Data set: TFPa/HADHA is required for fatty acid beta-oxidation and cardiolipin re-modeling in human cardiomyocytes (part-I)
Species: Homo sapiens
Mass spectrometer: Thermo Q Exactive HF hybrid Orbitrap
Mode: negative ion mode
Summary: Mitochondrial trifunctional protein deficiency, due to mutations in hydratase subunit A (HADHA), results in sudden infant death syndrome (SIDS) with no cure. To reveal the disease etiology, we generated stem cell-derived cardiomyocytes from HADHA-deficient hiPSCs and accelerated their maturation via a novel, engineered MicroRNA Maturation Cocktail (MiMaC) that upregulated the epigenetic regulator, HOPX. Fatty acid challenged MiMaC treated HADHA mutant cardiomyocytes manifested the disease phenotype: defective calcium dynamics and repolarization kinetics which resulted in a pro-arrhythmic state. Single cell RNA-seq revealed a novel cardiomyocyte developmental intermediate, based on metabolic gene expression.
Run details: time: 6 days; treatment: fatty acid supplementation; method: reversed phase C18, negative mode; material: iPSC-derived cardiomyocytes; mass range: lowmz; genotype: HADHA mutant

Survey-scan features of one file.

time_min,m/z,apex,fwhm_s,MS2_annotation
5.70,395.3893,7.5e6,4,
5.70,778.5987,2.3e6,4,C40H82NO7P [M+CH3COO]-
5.74,776.5610,5.1e6,4,C45H80NO7P [M-H]-
5.74,870.6243,3.5e6,5,PC 38:3; C46H86NO8P [M+CH3COO]-
5.74,856.6082,1.1e6,5,PC 38:3; C46H86NO8P [M+HCOO]-
5.75,804.6136,4.4e6,5,
5.75,790.5976,1.3e6,4,
5.78,674.5137,3.8e6,4,C37H74NO7P [M-H]-
5.78,158.9745,2.0e6,5,
5.81,610.5420,2.7e7,4,Cer 35:1;O2; C35H69NO3 [M+CH3COO]-
5.81,596.5265,2.3e7,4,C36H70NO5-
5.81,613.5165,7.3e6,5,
5.81,586.4978,5.8e6,5,
5.81,550.5202,1.9e6,4,
5.81,100.9323,1.9e6,3,
5.81,710.5041,1.6e6,4,
5.84,700.5296,2.6e7,5,C39H76NO7P [M-H]-
5.84,614.5199,2.6e6,5,
5.85,768.5557,4.7e6,7,PE 38:3; C43H80NO8P [M-H]-
5.87,750.5453,5.9e7,4,C43H78NO7P [M-H]-
5.88,158.9745,3.3e6,7,
5.88,100.9324,2.2e6,7,
5.90,726.5456,1.5e7,5,C41H78NO7P [M-H]-
5.90,776.5611,9.0e6,4,C45H80NO7P [M-H]-
5.91,870.6244,2.5e6,4,PC 38:3; C46H86NO8P [M+CH3COO]-
5.93,817.6456,2.7e6,4,C43H87N2O6P [M+CH3COO]-
5.93,609.5581,2.5e6,4,C37H73N2O4-
5.94,595.5426,2.1e6,4,
5.94,795.5750,1.9e6,4,
5.95,820.6088,4.7e6,5,PC 34:0; C42H84NO8P [M+CH3COO]-
5.98,821.6121,2.4e6,5,
5.98,806.5929,1.6e6,5,
6.03,768.5560,3.5e7,5,PE 38:3; C43H80NO8P [M-H]-
6.03,846.6243,1.6e7,5,PC 36:1; C44H86NO8P [M+CH3COO]-
6.03,794.5717,4.6e6,4,PE 40:4; C45H82NO8P [M-H]-
6.03,832.6089,4.0e6,6,
6.04,609.5580,7.4e6,4,C37H73N2O4-
6.05,595.5426,3.0e6,5,
6.07,239.0594,1.0e7,4,
6.07,165.0399,6.0e6,4,
6.07,313.0786,3.8e6,4,
6.07,223.0279,3.2e6,4,
6.07,240.0581,1.3e6,4,
6.10,872.6401,1.2e6,7,PC 38:2; C46H88NO8P [M+CH3COO]-
6.10,718.5404,8.9e6,3,PE 34:0; C39H78NO8P [M-H]-
6.10,409.4053,1.8e6,4,
6.10,675.5213,1.4e6,4,
6.14,600.5136,3.6e6,5,
6.16,624.5579,2.3e7,4,C36H71NO3 [M+CH3COO]-
6.16,610.5422,1.7e7,4,C37H72NO5-
6.16,627.5326,5.5e6,5,
6.16,564.5359,1.6e6,4,
6.16,601.5171,1.5e6,5,
6.16,724.5203,1.2e6,4,
6.16,701.5371,1.1e6,5,
6.17,744.5563,2.9e7,5,
6.17,752.5610,2.1e7,5,C43H80NO7P [M-H]-
6.17,100.9323,2.0e6,4,
6.20,608.5633,1.5e6,4,C38H74NO4-
6.20,770.5716,2.7e6,5,PE 38:2; C43H82NO8P [M-H]-
6.20,594.5475,1.3e6,4,
6.23,100.9324,2.1e6,6,
6.23,651.5213,1.1e6,5,
6.29,158.9745,3.2e6,19,
6.32,778.5768,9.9e6,5,C45H82NO7P [M-H]-
6.33,752.5610,1.4e7,4,C43H80NO7P [M-H]-
6.33,100.9323,2.2e6,5,
6.38,609.5580,6.7e7,5,C37H73N2O4-
6.38,623.5737,6.5e7,5,C38H75N2O4-
6.38,563.5522,5.0e6,4,C36H71N2O2-
6.38,723.5359,4.1e6,7,
6.38,100.9323,1.8e6,4,
6.38,628.5546,1.1e6,6,
6.41,626.5483,1.3e7,6,
6.41,599.5296,1.1e7,4,
6.41,724.5387,2.1e6,7,
6.44,702.5453,6.0e6,4,C39H78NO7P [M-H]-
6.44,780.5921,1.2e6,4,
6.47,100.9324,2.5e6,8,
6.48,728.5612,1.5e7,5,C41H79NO7P-
6.48,423.4210,7.3e6,4,
6.49,797.5908,3.9e6,5,
6.51,796.5874,7.4e6,5,PE 40:3; C45H84NO8P [M-H]-
6.54,871.6924,1.5e7,5,C49H96N2O8P-
6.54,857.6766,5.3e6,5,C48H94N2O8P-
6.57,754.5766,2.5e6,6,C43H82NO7P [M-H]-
6.57,223.0279,2.0e6,4,
6.58,239.0594,6.6e6,4,
6.58,845.6765,5.0e6,5,
6.58,313.0785,3.5e6,4,
6.58,165.0399,2.7e6,4,
6.58,831.6612,1.8e6,5,
6.58,100.9323,1.4e6,5,
6.62,623.5738,2.1e6,5,C38H75N2O4-
6.62,637.5895,2.1e6,4,C39H77N2O4-
6.63,529.4627,2.7e7,4,
6.65,141.0158,5.2e6,74,
6.69,627.5212,1.3e6,4,
6.73,637.5896,3.6e6,4,C39H77N2O4-
6.73,623.5739,3.4e6,4,C38H75N2O4-
6.73,640.5642,2.1e6,4,
6.73,613.5451,1.4e6,4,
6.75,100.9323,3.7e6,8,
6.75,653.5371,7.2e6,5,
6.75,703.5528,5.5e6,4,
6.75,689.5371,3.2e6,5,
6.75,639.5213,2.8e6,5,
6.75,772.5874,1.8e6,5,PE 38:1; C43H84NO8P [M-H]-
6.76,127.0001,1.3e6,24,
6.78,100.9323,3.2e6,2,
6.81,780.5926,1.2e7,5,C45H84NO7P [M-H]-
6.82,679.5528,2.6e6,5,
6.82,665.5373,1.6e6,4,
6.82,652.5894,2.8e6,4,
6.82,638.5735,2.5e6,4,
6.86,655.5644,2.2e6,5,
6.86,628.5448,1.8e6,5,
6.86,437.4365,1.7e6,4,
6.88,100.9324,3.6e6,15,
6.89,367.2441,1.6e6,12,
6.92,680.5778,2.6e6,4,
6.92,704.6210,2.6e6,3,
6.92,707.5957,2.3e6,4,
6.92,681.5801,1.9e6,4,
6.92,690.6052,1.8e6,3,C43H80NO5-
6.92,782.6081,1.6e6,4,C45H86NO7P [M-H]-
6.96,158.9745,5.1e6,35,
6.96,146.9649,1.1e6,11,
7.05,165.0400,1.3e6,4,
7.06,239.0594,2.3e6,4,
7.06,313.0786,2.2e6,4,
7.06,651.6053,3.6e7,4,C40H79N2O4-
7.06,627.5608,1.3e7,6,
7.06,654.5799,1.3e7,6,
7.06,751.5673,4.3e6,7,
7.06,591.5839,3.3e6,5,C38H75N2O2-
7.07,637.5896,3.2e7,4,C39H77N2O4-
7.07,127.0001,1.7e6,11,
7.09,756.5924,2.7e6,6,
7.09,100.9324,2.6e6,5,
7.13,100.9324,3.4e6,6,
7.15,146.9649,1.1e6,5,
7.23,451.4522,6.8e6,4,
7.23,491.3597,2.1e6,7,
7.23,449.3127,1.1e6,6,
7.24,873.7082,5.8e6,4,
7.24,859.6923,3.0e6,4,SM 42:1;O2; C47H95N2O6P [M+HCOO]-
7.25,705.5689,2.8e6,4,
7.25,691.5530,1.5e6,4,
7.27,141.0158,6.5e6,39,
7.32,127.0001,1.6e6,3,
7.35,141.0158,6.5e6,3,
7.35,146.9649,1.3e6,9,
7.36,367.2441,1.6e6,12,
7.41,681.5685,1.4e6,5,
7.45,682.5924,8.4e6,5,
7.45,709.6112,7.3e6,5,
7.45,806.5981,2.0e6,5,
7.45,127.0001,2.0e6,6,
7.45,694.6273,1.5e6,4,
7.45,646.6140,1.5e6,4,C42H80NO3-
7.46,706.6365,1.5e7,4,
7.46,692.6207,1.2e7,4,C43H82NO5-
7.46,685.5930,1.4e6,5,
7.48,683.5954,5.6e6,6,
7.48,693.6241,5.4e6,4,
7.48,239.0594,1.9e6,4,
7.49,680.6206,5.1e6,5,C40H79NO3 [M+CH3COO]-
7.49,666.6051,3.9e6,4,C41H80NO5-
7.49,165.0399,1.8e6,4,
7.49,313.0786,1.3e6,4,
7.51,656.5763,3.0e6,5,
7.62,146.9649,1.4e6,17,
7.66,367.2441,1.7e6,35,
7.69,115.9195,1.1e6,5,
7.73,100.9324,4.3e6,29,
7.73,679.6367,1.1e6,3,C42H83N2O4-
7.73,665.6211,1.1e6,4,C41H81N2O4-
7.79,141.0158,7.4e6,27,
7.84,127.0001,2.2e6,17,
7.87,146.9649,1.3e6,8,
7.90,239.0594,1.4e6,4,
7.96,479.4836,2.5e6,4,
8.02,146.9649,1.2e6,3,
8.03,127.0001,2.3e6,18,
8.05,158.9745,6.5e6,48,
8.05,115.9195,1.2e6,7,
8.12,708.6523,1.2e7,4,Cer 42:1;O2; C42H83NO3 [M+CH3COO]-
8.12,694.6364,1.1e7,4,C43H84NO5-
8.12,491.3597,3.6e6,17,
8.12,710.4721,2.7e6,5,
8.12,684.6076,2.7e6,2,
8.12,100.9323,2.6e6,7,
8.12,711.6273,2.0e6,3,
8.12,449.3126,2.0e6,17,
8.18,723.4801,7.6e6,6,
8.25,134.8935,1.2e6,5,
8.30,239.0595,2.8e6,3,
8.30,313.0786,1.6e6,3,
8.30,736.4881,1.4e6,5,
8.30,165.0400,1.3e6,4,
8.34,367.2441,1.6e6,14,
8.35,100.9324,4.1e6,15,
8.44,158.9745,4.8e6,4,
8.45,711.4801,1.2e6,4,
8.45,134.8935,1.2e6,2,
8.48,100.9324,2.1e6,3,
8.53,724.4879,5.3e6,5,
8.53,505.3755,4.3e6,12,
8.53,358.1513,1.4e6,14,
8.54,463.3285,2.1e6,12,
8.54,492.3623,1.1e6,14,
8.55,344.1355,1.2e6,16,
8.59,134.8935,1.4e6,3,
8.64,313.0786,1.1e6,3,
8.65,239.0595,1.5e6,4,
8.68,127.0001,2.8e6,45,
8.71,100.9324,4.5e6,23,
8.74,115.9195,1.2e6,6,
8.75,158.9745,6.7e6,23,
8.75,146.9649,1.2e6,11,
8.79,141.0158,9.7e6,59,
8.80,863.6938,2.7e6,4,
8.84,725.4958,2.2e6,7,
8.86,141.0158,9.8e6,6,
8.91,115.9195,1.2e6,4,
8.96,239.0594,1.2e6,4,
9.02,127.0001,3.4e6,21,
9.05,115.9195,1.3e6,6,
9.28,239.0594,1.1e6,4,
9.29,146.9649,1.3e6,25,
9.33,115.9195,1.2e6,2,
9.53,115.9197,1.3e6,2,
9.54,115.9195,1.3e6,10,
9.55,112.9844,1.1e6,3,
9.59,112.9844,1.1e6,3,
9.61,112.9844,1.2e6,2,
9.63,115.9195,1.4e6,7,
9.64,127.0001,3.7e6,30,
9.66,112.9844,1.1e6,2,
9.72,100.9324,5.5e6,59,
9.72,115.9195,1.4e6,7,
9.72,112.9844,1.2e6,6,
9.79,158.9745,8.9e6,53,
9.79,127.0001,4.1e6,3,
9.79,159.9747,1.1e6,29,
9.80,141.0158,1.2e7,55,
9.82,158.9745,7.8e6,2,
9.82,115.9195,1.3e6,6,
9.84,112.9844,1.1e6,3,
9.88,141.0158,1.2e7,4,
9.88,112.9844,1.2e6,8,
9.89,158.9745,8.4e6,4,
9.90,127.0001,4.1e6,6,
9.92,146.9649,1.4e6,12,
10.04,158.9745,8.5e6,26,
10.04,100.9324,5.7e6,26,
10.04,146.9649,1.6e6,7,
10.04,115.9195,1.4e6,9,
10.11,112.9844,1.3e6,8,
10.20,127.0001,4.3e6,19,
10.26,217.0025,2.4e6,279,
10.31,146.9649,3.7e6,11,
10.32,127.0001,4.5e6,7,
10.36,146.9649,3.9e6,4,
10.36,112.9844,1.4e6,4,
10.44,127.0001,4.8e6,2,
10.45,112.9844,1.4e6,4,
10.47,141.0158,1.4e7,38,
10.47,127.0001,4.7e6,5,
10.51,115.9195,1.3e6,13,
10.55,127.0001,4.7e6,4,
10.58,100.9324,5.4e6,20,
10.59,112.9844,1.3e6,4,
10.67,505.3755,6.5e6,48,
10.67,463.3284,3.5e6,29,
10.68,112.9844,1.8e6,5,
10.68,202.9869,1.4e6,201,
10.68,127.0001,5.5e6,6,
10.71,112.9844,2.1e6,6,
10.71,464.3306,1.1e6,30,
10.80,115.9195,1.4e6,6,
10.86,112.9844,1.4e6,6,
10.95,491.3598,3.1e6,47,
10.97,115.9195,1.5e6,6,
11.01,158.9745,9.5e6,18,
11.01,100.9324,6.2e6,18,
11.01,115.9195,1.7e6,5,
11.06,100.9324,3.7e6,1,
11.11,112.9844,1.6e6,18,
11.12,146.9649,2.7e6,7,
11.33,159.9746,1.2e6,17,
11.36,101.9325,1.1e6,3,
11.38,115.9195,1.9e6,3,
11.39,158.9745,1.1e7,27,
11.39,100.9324,7.3e6,27,
11.39,367.2441,2.6e6,18,
11.39,159.9746,1.3e6,9,
11.47,146.9649,2.8e6,5,
11.47,115.9195,1.7e6,3,
11.52,115.9195,1.7e6,4,
11.53,127.0001,5.3e6,42,
11.56,358.1513,1.4e6,26,
11.58,112.9844,1.9e6,2,
11.58,141.0158,1.9e7,87,
11.58,127.0001,6.6e6,3,
11.58,230.0487,2.8e6,7,
11.59,391.2887,3.4e7,52,
11.59,244.0645,5.1e6,6,
11.59,184.0428,2.8e6,6,
11.60,377.2729,1.6e7,129,
11.66,146.9649,2.9e6,6,
11.75,115.9195,1.7e6,9,
11.80,127.0001,4.7e6,4,
11.86,159.9746,1.3e6,7,
11.87,127.0001,3.9e6,18,
11.89,159.9746,1.2e6,2,
11.92,115.9196,1.8e6,5,
11.92,159.9746,1.4e6,2,
11.93,146.9649,1.6e6,6,
11.97,115.9197,2.1e6,3,
11.97,139.0059,1.2e6,11,
11.99,159.9746,1.5e6,6,
12.05,369.2408,1.1e6,41,
12.06,367.2441,2.9e6,48,
12.06,115.9197,2.1e6,2,
12.06,101.9325,1.2e6,3,
12.11,115.9195,2.6e6,6,
12.11,159.9746,1.7e6,4,
12.17,101.9325,1.4e6,9,
12.18,159.9746,1.7e6,4,
12.23,139.0059,2.0e6,3,
12.23,116.9273,1.1e6,14,
12.29,115.9195,2.6e6,4,
12.30,101.9325,1.4e6,8,
12.34,1025.9650,5.0e6,2,
12.37,115.9195,2.8e6,4,
12.38,146.9649,4.0e6,29,
12.38,116.9273,1.5e6,9,
12.42,159.9746,2.1e6,8,
12.42,101.9325,1.5e6,8,
12.42,283.2643,9.4e6,46,
12.42,115.9195,3.0e6,4,
12.42,139.0059,2.5e6,15,
12.42,293.1759,1.5e6,39,C17H25O4-
12.46,101.9325,1.3e6,4,
12.52,139.0059,2.5e6,6,
12.57,115.9195,7.2e6,6,
12.58,127.0001,1.5e6,4,
12.59,156.9801,2.3e6,7,
12.59,134.8935,1.3e6,4,
12.62,102.9307,1.1e6,3,
12.64,159.9746,5.2e6,8,
12.64,243.9529,2.2e6,10,
12.64,158.9745,4.8e7,14,
12.64,100.9323,3.5e7,13,
12.64,288.0307,8.5e6,11,
12.64,115.9195,8.3e6,6,
12.64,255.2329,8.0e6,47,
12.64,433.3355,7.9e6,24,
12.64,287.9944,5.4e6,11,
12.64,101.9325,4.6e6,11,
12.64,116.9273,3.0e6,9,
12.64,156.9801,2.5e6,6,
12.64,419.3201,2.3e6,14,
12.64,284.2676,1.9e6,47,
12.64,200.8583,1.7e6,8,
12.64,258.9007,1.6e6,9,
12.64,134.0461,1.4e6,24,
12.64,286.1117,1.2e6,33,
12.64,116.9196,1.1e6,13,
12.65,134.8935,1.7e6,2,
12.67,134.0461,1.5e6,2,
12.68,244.0645,3.5e6,5,
12.68,184.0428,1.6e6,5,
12.68,158.9382,1.5e6,9,
12.68,340.9402,1.1e6,4,
12.69,230.0488,1.3e6,3,
12.70,141.0158,6.6e7,3,
12.70,127.0001,1.9e7,2,
12.70,112.9844,4.7e6,2,
12.70,276.9917,3.9e6,2,
12.70,291.0075,3.5e6,2,
12.70,223.0196,3.1e6,2,
12.70,358.9950,2.6e6,2,
12.70,344.9792,2.4e6,2,
12.70,209.0039,2.3e6,2,
12.70,262.9762,2.1e6,2,
12.70,305.0231,2.0e6,2,
12.70,217.0025,2.0e6,2,
12.70,373.0105,1.6e6,2,
12.70,426.9822,1.5e6,2,
12.70,194.9880,1.3e6,2,
12.70,440.9980,1.1e6,1,
12.71,234.9755,2.0e6,2,
12.74,146.9649,1.5e6,2,
12.74,114.9351,2.0e6,6,
